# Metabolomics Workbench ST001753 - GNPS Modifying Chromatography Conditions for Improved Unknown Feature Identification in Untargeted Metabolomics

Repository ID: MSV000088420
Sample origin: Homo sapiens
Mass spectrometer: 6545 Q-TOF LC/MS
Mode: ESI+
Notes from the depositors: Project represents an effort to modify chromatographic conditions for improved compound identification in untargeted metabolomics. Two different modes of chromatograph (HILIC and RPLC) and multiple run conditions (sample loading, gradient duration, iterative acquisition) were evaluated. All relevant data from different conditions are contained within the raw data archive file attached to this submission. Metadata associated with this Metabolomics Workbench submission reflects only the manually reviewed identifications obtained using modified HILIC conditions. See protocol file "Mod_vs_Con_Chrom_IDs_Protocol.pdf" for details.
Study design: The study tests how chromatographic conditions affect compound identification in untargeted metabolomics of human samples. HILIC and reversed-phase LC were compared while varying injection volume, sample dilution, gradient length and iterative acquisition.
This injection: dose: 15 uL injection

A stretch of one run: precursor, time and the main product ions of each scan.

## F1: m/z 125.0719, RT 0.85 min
41.0259 (79), 42.0216 (100), 69.0591 (21), 83.0519 (7), 84.0533 (32)

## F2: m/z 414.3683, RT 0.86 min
59.0201 (4), 73.0378 (100), 85.0945 (9), 109.0620 (4), 119.0847 (55), 135.0841 (5), 223.0876 (4), 269.2595 (6), 282.0866 (2), 327.0174 (44), 342.0751 (3), 343.0660 (3), 344.1193 (6), 397.2513 (3)

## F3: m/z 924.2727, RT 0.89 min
223.0633 (10), 281.0509 (14), 297.0829 (10), 341.0164 (6), 355.0696 (48), 371.1012 (100), 372.1017 (14), 429.0885 (54), 430.0887 (9), 445.1195 (57), 446.1196 (8), 503.1064 (10), 519.1376 (8), 924.2671 (9)

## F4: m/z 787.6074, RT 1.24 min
184.0735 (100), 185.0764 (12), 787.6068 (95)

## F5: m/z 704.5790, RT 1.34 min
184.0726 (100), 185.0751 (17), 704.5764 (24)

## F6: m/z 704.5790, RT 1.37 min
184.0725 (100), 185.0762 (18), 686.5637 (2), 704.5778 (23)

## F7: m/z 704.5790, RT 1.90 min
184.0729 (100), 185.0759 (13), 704.5780 (24)

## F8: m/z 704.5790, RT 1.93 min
184.0729 (100), 185.0764 (15), 704.5769 (26)

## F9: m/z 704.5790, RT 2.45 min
184.0727 (100), 185.0754 (15), 704.5775 (18)

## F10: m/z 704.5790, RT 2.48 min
184.0727 (100), 185.0759 (13), 704.5764 (21)

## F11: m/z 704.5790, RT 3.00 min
184.0728 (100), 185.0760 (13), 704.5776 (22)

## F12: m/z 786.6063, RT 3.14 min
184.0726 (95), 185.0756 (3), 786.5988 (100)

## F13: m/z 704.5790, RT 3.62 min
184.0725 (100), 185.0762 (15), 704.5769 (21)

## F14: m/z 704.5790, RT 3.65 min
184.0729 (100), 185.0759 (14), 704.5781 (21)

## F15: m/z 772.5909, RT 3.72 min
184.0730 (100), 185.0767 (3), 772.5934 (62)

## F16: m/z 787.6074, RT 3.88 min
184.0731 (89), 185.0761 (9), 787.6052 (100)

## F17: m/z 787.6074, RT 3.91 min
184.0730 (89), 185.0758 (12), 787.6061 (100)

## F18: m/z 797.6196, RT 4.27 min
184.0728 (100), 185.0758 (9), 780.5485 (4), 797.6129 (60)

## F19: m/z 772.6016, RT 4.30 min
184.0730 (100), 185.0766 (3), 772.5988 (54)

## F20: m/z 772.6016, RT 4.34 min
86.0963 (3), 184.0725 (100), 185.0759 (4), 772.5992 (49)

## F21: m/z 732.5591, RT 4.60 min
184.0730 (100), 185.0765 (6), 732.5537 (56)

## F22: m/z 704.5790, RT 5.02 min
184.0726 (100), 185.0757 (16), 704.5751 (23)

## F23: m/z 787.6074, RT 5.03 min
184.0727 (100), 185.0755 (11), 787.6035 (84)

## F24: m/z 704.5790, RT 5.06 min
184.0726 (100), 185.0760 (18), 704.5770 (24)

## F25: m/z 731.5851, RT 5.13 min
184.0728 (100), 185.0761 (3)

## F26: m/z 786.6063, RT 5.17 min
184.0729 (100), 185.0756 (3), 786.6014 (90)

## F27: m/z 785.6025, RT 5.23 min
184.0727 (100), 185.0762 (5)

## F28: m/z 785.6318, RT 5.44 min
184.0730 (100), 185.0762 (4)

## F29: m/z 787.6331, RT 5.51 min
184.0729 (100), 185.0762 (8)

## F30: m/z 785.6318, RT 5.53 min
184.0727 (100), 185.0766 (5)
